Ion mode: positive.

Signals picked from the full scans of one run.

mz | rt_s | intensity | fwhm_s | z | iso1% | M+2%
393.074 | 307 | 3.6e1 | 4 | - | - | -
595.163 | 309 | 4.1e1 | 8 | - | - | -
651.263 | 309 | 9.5e1 | 3 | - | - | -
149.935 | 311 | 5.9e1 | 9 | - | - | -
589.269 | 311 | 3.8e1 | 4 | - | - | -
250.986 | 311 | 5.0e1 | 4 | - | - | -
734.293 | 311 | 4.8e1 | 6 | - | - | -
539.228 | 311 | 4.7e1 | 7 | - | - | -
140.993 | 312 | 8.8e1 | 5 | - | - | -
116.965 | 312 | 4.3e1 | 9 | - | - | -
186.976 | 313 | 8.2e1 | 6 | - | - | -
177.053 | 313 | 4.8e1 | 16 | - | - | -
142.988 | 313 | 4.2e1 | 13 | - | - | -
467.104 | 313 | 3.8e1 | 5 | - | - | -
617.259 | 313 | 5.9e1 | 3 | - | - | -
537.120 | 314 | 4.5e1 | 2 | - | - | -
496.138 | 315 | 4.4e1 | 4 | - | - | -
487.123 | 315 | 1.4e2 | 3 | - | - | -
339.069 | 315 | 8.8e1 | 3 | - | - | -
488.129 | 315 | 7.2e1 | 3 | - | - | -
114.960 | 315 | 5.7e1 | 31 | - | - | -
593.080 | 315 | 4.9e1 | 3 | - | - | -
799.311 | 316 | 5.9e1 | 3 | - | - | -
141.959 | 316 | 8.0e1 | 10 | - | - | -
283.011 | 317 | 6.7e1 | 3 | - | - | -
429.048 | 317 | 5.6e1 | 3 | - | - | -
839.336 | 318 | 1.3e2 | 3 | 1 | 47 | -
700.277 | 318 | 6.8e1 | 3 | - | - | -
149.024 | 318 | 3.7e1 | 14 | - | - | -
665.280 | 319 | 6.1e1 | 3 | - | - | -
734.284 | 319 | 4.3e1 | 3 | - | - | -
119.959 | 320 | 4.1e1 | 39 | - | - | -
130.967 | 321 | 4.3e1 | 30 | - | - | -
502.171 | 321 | 4.6e1 | 3 | - | - | -
121.101 | 321 | 3.9e1 | 2 | - | - | -
466.106 | 322 | 5.2e1 | 5 | - | - | -
207.064 | 322 | 7.7e1 | 3 | - | - | -
736.304 | 323 | 1.2e2 | 7 | 1 | 56 | 22
159.065 | 323 | 1.1e2 | 3 | - | - | -
443.050 | 323 | 4.7e1 | 3 | - | - | -
142.990 | 323 | 4.3e1 | 11 | - | - | -
693.307 | 323 | 3.7e1 | 7 | 1 | 46 | -
736.313 | 323 | 1.6e2 | 6 | 1 | 43 | 17
692.324 | 323 | 7.0e1 | 5 | - | - | -
544.261 | 324 | 4.9e1 | 5 | - | - | -
140.996 | 325 | 9.2e1 | 12 | - | - | -
186.981 | 326 | 7.6e1 | 16 | - | - | -
207.143 | 327 | 6.9e1 | 5 | - | - | -
137.965 | 328 | 7.1e1 | 80 | - | - | -
182.963 | 328 | 6.2e1 | 38 | - | - | -
225.148 | 328 | 5.6e1 | 3 | - | - | -
433.108 | 328 | 3.8e1 | 5 | - | - | -
140.993 | 329 | 9.7e1 | 32 | - | - | -
287.055 | 329 | 6.2e1 | 3 | - | - | -
139.988 | 330 | 7.2e1 | 44 | - | - | -
736.282 | 331 | 8.7e1 | 4 | 1 | 51 | 61
130.065 | 331 | 7.3e1 | 3 | - | - | -
307.090 | 331 | 4.8e1 | 4 | - | - | -
389.602 | 331 | 1.4e2 | 4 | - | - | -
193.050 | 331 | 1.3e2 | 4 | 1 | 18 | -
390.601 | 331 | 7.5e1 | 2 | - | - | -
754.282 | 331 | 6.6e1 | 3 | - | - | -
146.063 | 331 | 4.5e1 | 12 | - | - | -
457.206 | 332 | 1.7e2 | 3 | - | - | -
141.959 | 332 | 8.2e1 | 26 | - | - | -
770.276 | 332 | 5.2e1 | 4 | - | - | -
692.284 | 332 | 1.6e2 | 4 | 1 | 49 | -
317.062 | 332 | 4.6e1 | 4 | - | - | -
182.961 | 335 | 5.1e1 | 4 | - | - | -
602.270 | 338 | 7.2e1 | 3 | - | - | -
224.109 | 338 | 7.1e1 | 4 | - | - | -
207.156 | 338 | 6.5e1 | 4 | - | - | -
304.051 | 338 | 6.3e1 | 2 | - | - | -
186.978 | 339 | 7.0e1 | 3 | - | - | -
207.160 | 339 | 7.4e1 | 4 | - | - | -
229.143 | 339 | 4.9e1 | 4 | - | - | -
637.285 | 340 | 6.6e1 | 3 | - | - | -
777.339 | 340 | 1.7e2 | 4 | 1 | 44 | 13
635.263 | 340 | 3.8e1 | 5 | - | - | -
649.286 | 341 | 1.9e2 | 3 | 1 | 43 | -
697.273 | 341 | 8.5e1 | 4 | 1 | 43 | -
621.297 | 341 | 7.6e1 | 2 | - | - | -
114.960 | 341 | 4.3e1 | 25 | - | - | -
526.225 | 341 | 6.1e1 | 4 | - | - | -
513.126 | 341 | 5.9e1 | 4 | - | - | -
545.202 | 341 | 3.8e1 | 3 | - | - | -
457.206 | 342 | 1.5e2 | 4 | 1 | 27 | -
592.183 | 342 | 4.3e1 | 2 | - | - | -
695.119 | 342 | 4.2e1 | 3 | - | - | -
351.107 | 342 | 3.8e1 | 3 | - | - | -
209.154 | 342 | 7.4e1 | 4 | - | - | -
142.989 | 342 | 4.4e1 | 8 | - | - | -
297.082 | 342 | 4.2e1 | 14 | - | - | -
810.335 | 343 | 6.5e1 | 3 | - | - | -
373.045 | 344 | 4.1e1 | 4 | - | - | -
128.952 | 346 | 4.2e1 | 30 | - | - | -
191.143 | 347 | 9.5e1 | 3 | - | - | -
149.025 | 347 | 3.8e1 | 12 | - | - | -
125.966 | 348 | 6.9e1 | 112 | - | - | -
171.149 | 348 | 6.7e1 | 4 | - | - | -
